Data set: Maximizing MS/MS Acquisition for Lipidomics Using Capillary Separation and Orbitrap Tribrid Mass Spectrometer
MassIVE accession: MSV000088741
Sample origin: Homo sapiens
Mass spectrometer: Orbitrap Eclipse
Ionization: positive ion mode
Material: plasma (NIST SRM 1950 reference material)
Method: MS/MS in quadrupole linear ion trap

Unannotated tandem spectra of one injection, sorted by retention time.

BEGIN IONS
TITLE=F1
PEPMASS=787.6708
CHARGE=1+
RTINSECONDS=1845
183.9790 905
184.9390 999
185.9140 380
END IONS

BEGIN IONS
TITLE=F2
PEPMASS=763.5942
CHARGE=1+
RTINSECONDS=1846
86.1181 31
184.0840 999
185.0741 263
186.0320 155
187.0560 22
END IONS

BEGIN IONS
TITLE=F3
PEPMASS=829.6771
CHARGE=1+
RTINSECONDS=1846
86.0420 58
184.0961 999
185.0270 201
186.0130 102
646.5480 44
END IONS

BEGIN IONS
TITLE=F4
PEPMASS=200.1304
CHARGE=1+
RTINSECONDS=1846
56.9550 182
68.9941 193
70.0190 199
71.0410 76
85.0530 70
87.9850 201
95.0400 102
101.9771 80
112.1310 76
116.0830 83
126.0320 170
144.0290 124
182.0231 97
200.1270 999
END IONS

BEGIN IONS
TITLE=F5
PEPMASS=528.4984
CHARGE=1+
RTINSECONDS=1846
85.0620 251
86.1100 126
88.0990 179
89.0860 100
104.1080 757
111.1361 77
124.9101 127
133.1011 181
184.0771 999
283.2590 81
472.2320 84
475.4950 76
510.3770 188
510.7900 74
END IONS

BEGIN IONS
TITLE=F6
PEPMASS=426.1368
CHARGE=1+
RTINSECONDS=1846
56.9920 97
85.0860 113
101.1400 193
229.0160 591
270.8110 335
271.1420 358
349.1271 145
355.7560 999
369.8661 57
383.3850 80
383.6920 155
390.3320 85
408.9880 57
417.2340 92
END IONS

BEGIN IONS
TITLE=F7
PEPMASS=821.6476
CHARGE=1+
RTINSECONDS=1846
86.1011 66
184.0280 999
185.1300 141
638.6130 204
762.6271 142
END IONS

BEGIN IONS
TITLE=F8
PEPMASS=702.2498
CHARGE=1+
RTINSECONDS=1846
184.0980 999
185.0300 103
221.0350 138
223.1210 132
225.0850 167
226.0051 78
226.9570 124
239.0120 214
240.0650 121
240.9510 158
297.0110 83
299.1500 131
301.1980 144
355.0490 65
END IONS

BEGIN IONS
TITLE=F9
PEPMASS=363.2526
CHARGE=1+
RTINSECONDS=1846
57.0321 488
71.0610 47
80.9901 36
95.0761 40
102.0560 39
106.9911 41
123.0400 75
148.9880 999
194.9410 49
250.9570 278
284.9320 56
303.3170 52
307.0180 42
307.3270 46
END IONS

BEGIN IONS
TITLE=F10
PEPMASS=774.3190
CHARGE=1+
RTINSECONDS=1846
147.0110 85
184.1461 213
185.0950 42
316.3440 32
510.9550 25
514.8390 25
571.6071 27
593.5681 46
612.6970 37
652.6840 999
717.6380 46
END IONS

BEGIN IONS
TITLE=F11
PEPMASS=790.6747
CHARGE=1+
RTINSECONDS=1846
125.0400 21
184.0701 999
185.0160 353
186.0401 242
187.0430 34
790.6860 21
END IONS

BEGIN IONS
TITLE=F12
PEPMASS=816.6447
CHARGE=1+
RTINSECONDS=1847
125.0441 22
184.0090 999
185.0050 303
186.0830 199
187.0771 22
END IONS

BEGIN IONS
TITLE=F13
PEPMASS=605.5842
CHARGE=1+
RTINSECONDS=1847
81.0270 104
83.0270 89
86.0381 95
95.0670 108
97.0731 90
104.0970 79
299.2870 632
300.2380 506
346.3330 424
347.3710 603
547.2530 181
571.5911 999
588.4290 103
588.8181 103
END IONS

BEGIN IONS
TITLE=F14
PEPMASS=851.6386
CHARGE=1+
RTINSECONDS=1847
86.0780 92
163.0410 58
184.0271 999
185.0830 141
668.6450 37
792.6411 168
END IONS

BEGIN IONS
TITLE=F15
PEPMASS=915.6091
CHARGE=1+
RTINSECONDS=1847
86.1150 45
184.0540 73
186.2161 33
257.9910 42
284.1371 34
284.9821 34
448.3840 54
631.3300 150
633.4141 999
633.9840 55
668.6410 42
686.6600 161
810.6631 50
869.6771 99
END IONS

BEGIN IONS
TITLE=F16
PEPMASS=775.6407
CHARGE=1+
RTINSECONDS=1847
86.0631 77
146.9870 115
183.9581 999
185.0381 168
185.9530 24
314.3250 74
315.3481 157
426.7570 31
468.9380 26
510.8830 38
570.5291 63
570.8851 24
592.5541 270
716.5840 124
END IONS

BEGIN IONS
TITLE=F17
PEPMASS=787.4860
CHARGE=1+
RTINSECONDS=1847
86.9280 453
87.9360 223
183.9670 999
264.2670 51
586.6671 35
769.7631 58
END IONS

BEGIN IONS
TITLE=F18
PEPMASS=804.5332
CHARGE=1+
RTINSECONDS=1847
86.0571 119
124.9531 26
147.0050 176
184.0650 999
185.0840 65
313.2560 34
495.3290 135
551.2841 143
599.6160 78
607.4210 123
621.5620 801
663.6250 57
745.4980 323
END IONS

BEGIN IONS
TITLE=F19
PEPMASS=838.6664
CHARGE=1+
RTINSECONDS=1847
86.0480 60
184.0710 999
185.0511 40
653.6200 31
654.7550 53
655.6301 118
778.7410 21
779.6960 100
END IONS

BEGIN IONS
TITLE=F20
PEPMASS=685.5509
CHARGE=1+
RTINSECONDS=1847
73.0941 69
121.0600 52
183.9470 225
202.0240 50
222.1670 77
225.1591 51
358.9791 172
360.0620 144
401.9820 53
429.1641 72
430.0721 108
538.4380 49
570.2460 64
570.6350 999
END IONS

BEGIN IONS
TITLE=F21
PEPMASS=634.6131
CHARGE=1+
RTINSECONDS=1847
258.9781 416
337.0580 299
337.4150 399
376.4410 379
426.7410 791
468.8521 904
483.9000 444
510.8400 671
525.8950 384
552.9700 999
575.2451 980
575.6310 216
599.5420 299
616.7830 265
END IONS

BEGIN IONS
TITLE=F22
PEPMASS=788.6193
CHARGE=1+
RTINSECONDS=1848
183.9240 999
185.9900 28
770.7130 25
END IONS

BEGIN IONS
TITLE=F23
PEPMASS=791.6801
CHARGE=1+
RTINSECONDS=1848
86.0691 55
125.0370 21
184.0901 999
185.0090 410
186.0500 313
187.0591 72
314.3151 103
732.6460 23
774.4150 22
END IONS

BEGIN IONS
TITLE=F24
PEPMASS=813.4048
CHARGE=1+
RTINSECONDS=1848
87.0320 80
125.1640 33
183.9430 999
262.2600 48
612.6530 42
795.7280 47
END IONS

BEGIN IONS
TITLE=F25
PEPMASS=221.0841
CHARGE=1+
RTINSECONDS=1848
44.9180 32
55.0380 31
56.9620 45
73.0270 112
75.0000 51
89.1000 26
91.0130 117
93.0131 91
109.1381 24
149.0311 999
166.9500 27
177.0661 80
205.1541 31
209.0230 45
END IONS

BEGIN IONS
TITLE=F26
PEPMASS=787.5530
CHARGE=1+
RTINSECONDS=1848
183.9240 999
264.2670 20
769.7120 27
END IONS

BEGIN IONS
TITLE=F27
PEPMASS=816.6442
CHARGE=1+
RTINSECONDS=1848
86.1150 60
184.1021 999
184.9921 217
186.0211 212
187.0550 55
635.5510 20
759.6371 44
END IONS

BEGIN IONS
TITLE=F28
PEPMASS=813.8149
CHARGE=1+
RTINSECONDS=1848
99.1320 56
99.9690 47
104.8820 45
126.0650 53
183.2170 219
183.8200 999
262.2461 77
612.6920 63
795.7680 60
END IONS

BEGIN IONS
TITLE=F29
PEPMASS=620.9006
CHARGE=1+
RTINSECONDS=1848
224.2431 110
236.1680 999
252.2500 233
254.2731 114
264.2841 808
282.2501 165
412.7350 160
427.6851 138
454.8380 209
469.8460 101
496.7950 115
511.9800 157
538.8500 206
602.6580 245
END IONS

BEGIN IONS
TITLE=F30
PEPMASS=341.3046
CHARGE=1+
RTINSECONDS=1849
54.9320 250
56.9241 999
57.9650 190
69.0330 211
70.9740 564
72.9390 434
74.0250 179
83.0990 201
85.0831 285
90.9920 445
92.0480 210
97.1141 202
99.0280 782
99.9660 396
END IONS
